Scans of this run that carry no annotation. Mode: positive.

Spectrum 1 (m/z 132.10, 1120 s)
mass/charge: 55.9352 61.9265 62.9285 71.9282 72.9292 86.0936 89.9410 90.9021 102.9511 103.9546
I(rel): 85 64 1000 55 41 45 31 295 82 167

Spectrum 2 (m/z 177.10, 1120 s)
mass/charge: 57.9322 59.9339 65.0387 65.0524 77.0400 91.0515 93.0345 94.9005 116.9465 135.9237 149.0282
I(rel): 56 28 292 88 127 69 314 1000 78 595 701

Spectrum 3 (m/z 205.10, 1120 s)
mass/charge: 91.0533 117.9569 121.0965 123.0741 145.9073 149.0269
I(rel): 102 77 157 316 172 1000

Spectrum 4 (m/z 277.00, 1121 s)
mass/charge: 95.0843 129.8813
I(rel): 1000 779

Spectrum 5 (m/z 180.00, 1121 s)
mass/charge: 73.0329 108.0748 122.0646
I(rel): 193 235 1000

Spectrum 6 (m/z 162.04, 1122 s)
mass/charge: 57.9336 58.9418 70.0671 73.0278 98.9664 116.0705 130.0678 132.0768 134.1121 146.0981 147.1065
I(rel): 104 80 299 1000 145 524 24 36 24 176 51

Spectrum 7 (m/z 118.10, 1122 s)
mass/charge: 55.9349 58.0645 59.0719 59.9291 61.9283 71.9273 72.9387 76.9320 89.9107
I(rel): 49 1000 270 137 123 56 179 130 47

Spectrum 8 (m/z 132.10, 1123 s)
mass/charge: 55.9381 61.9269 62.9286 90.9020 102.9545 102.9588 103.9541
I(rel): 24 82 1000 514 81 32 304

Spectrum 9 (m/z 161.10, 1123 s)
mass/charge: 55.9333 57.9375 116.0664 133.0657 133.1046 145.0720 146.0853
I(rel): 389 198 187 1000 800 209 210

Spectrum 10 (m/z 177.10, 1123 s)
mass/charge: 55.9328 57.9367 59.9326 65.0370 77.0411 91.0520 94.9008 100.9615 121.0210 135.9263 148.9768 149.0203 149.0448
I(rel): 56 86 87 324 66 108 1000 170 41 714 92 762 46

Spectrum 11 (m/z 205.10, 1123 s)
mass/charge: 59.0491 123.0799 127.0613 149.0193
I(rel): 126 1000 185 650

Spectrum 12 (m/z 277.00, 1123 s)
mass/charge: 55.0563 133.0997 147.0808 179.1013
I(rel): 306 951 1000 552

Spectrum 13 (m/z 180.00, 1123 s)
mass/charge: 66.9501 134.0336
I(rel): 1000 472

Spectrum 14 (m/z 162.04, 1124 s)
mass/charge: 57.9347 70.0622 72.0412 73.0268 91.0544 98.9581 116.0683 131.0683 144.0542 146.0959
I(rel): 86 212 38 1000 65 34 603 155 54 245

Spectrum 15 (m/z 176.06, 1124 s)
mass/charge: 176.1250 176.1439
I(rel): 250 1000

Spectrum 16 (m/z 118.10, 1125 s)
mass/charge: 55.9347 57.0571 57.9347 58.0649 59.0713 59.9299 61.9278 72.9376 76.9326
I(rel): 137 24 61 1000 274 140 57 249 213

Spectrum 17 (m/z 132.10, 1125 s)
mass/charge: 55.9298 61.9255 62.9281 71.9280 72.9323 90.9012 102.9542 103.9538
I(rel): 35 74 1000 93 107 427 32 348

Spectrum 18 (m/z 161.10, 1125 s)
mass/charge: 57.9347 84.9632 91.0521 105.0658 114.9541 115.0589 119.0944 128.0590 133.0643 146.0754 161.1022
I(rel): 197 239 186 1000 70 278 141 147 449 548 741

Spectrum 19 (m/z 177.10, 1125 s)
mass/charge: 57.9353 65.0377 91.0517 91.0618 93.0710 94.8979 116.0608 116.9482 117.9556 121.0292 135.9196 135.9316 148.9723 149.0239
I(rel): 176 496 220 294 223 985 166 250 251 423 910 179 282 1000

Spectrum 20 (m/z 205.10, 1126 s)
mass/charge: 55.9340 71.9388 91.0510 95.0512 115.0532 123.0761 149.0274 187.1104
I(rel): 169 191 358 293 403 1000 458 205

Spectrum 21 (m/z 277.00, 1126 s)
mass/charge: 57.0683 108.0097 121.0945 183.0337 217.8630 235.1743
I(rel): 512 705 995 611 1000 346

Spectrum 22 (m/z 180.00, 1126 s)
mass/charge: 108.0838 139.5396
I(rel): 880 1000

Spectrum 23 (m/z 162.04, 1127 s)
mass/charge: 57.9325 58.9427 70.0692 72.0455 73.0281 88.0723 98.9577 106.0748 116.0711 126.9664 131.0691 146.0986 147.1002
I(rel): 26 96 190 39 1000 21 68 47 803 179 52 55 55

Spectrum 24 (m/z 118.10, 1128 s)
mass/charge: 55.9352 57.9334 57.9402 58.0653 59.0704 59.9300 61.9261 61.9328 71.9314 72.9371 76.9324
I(rel): 33 25 26 1000 107 87 35 26 28 125 108

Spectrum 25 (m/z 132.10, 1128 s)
mass/charge: 55.9366 61.9298 62.9285 72.9360 90.9016 103.9557
I(rel): 54 42 1000 215 349 214

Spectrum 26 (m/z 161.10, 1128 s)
mass/charge: 57.9354 59.9306 77.0406 84.9597 105.0653 115.0465 133.0570 133.1064 145.0810 146.0869
I(rel): 219 84 253 166 147 540 83 498 520 1000

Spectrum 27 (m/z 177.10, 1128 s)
mass/charge: 57.9355 59.9301 65.0418 88.9521 91.0551 94.9001 95.0795 98.9612 104.9547 116.9488 121.0300 135.9271 148.9730 149.0219
I(rel): 268 167 53 125 158 528 129 66 102 54 73 998 40 1000

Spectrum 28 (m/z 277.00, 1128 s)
mass/charge: 235.1706
I(rel): 1000

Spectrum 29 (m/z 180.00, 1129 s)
mass/charge: 180.1050
I(rel): 1000

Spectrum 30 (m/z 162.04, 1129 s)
mass/charge: 57.9352 70.0631 73.0287 98.9587 99.9732 116.0729 134.0634 134.0707 144.0650 146.1002 147.1068
I(rel): 29 96 1000 97 38 435 67 44 46 46 186

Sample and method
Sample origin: Mus musculus
Mass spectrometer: ABI Sciex 5600 TripleTOF
This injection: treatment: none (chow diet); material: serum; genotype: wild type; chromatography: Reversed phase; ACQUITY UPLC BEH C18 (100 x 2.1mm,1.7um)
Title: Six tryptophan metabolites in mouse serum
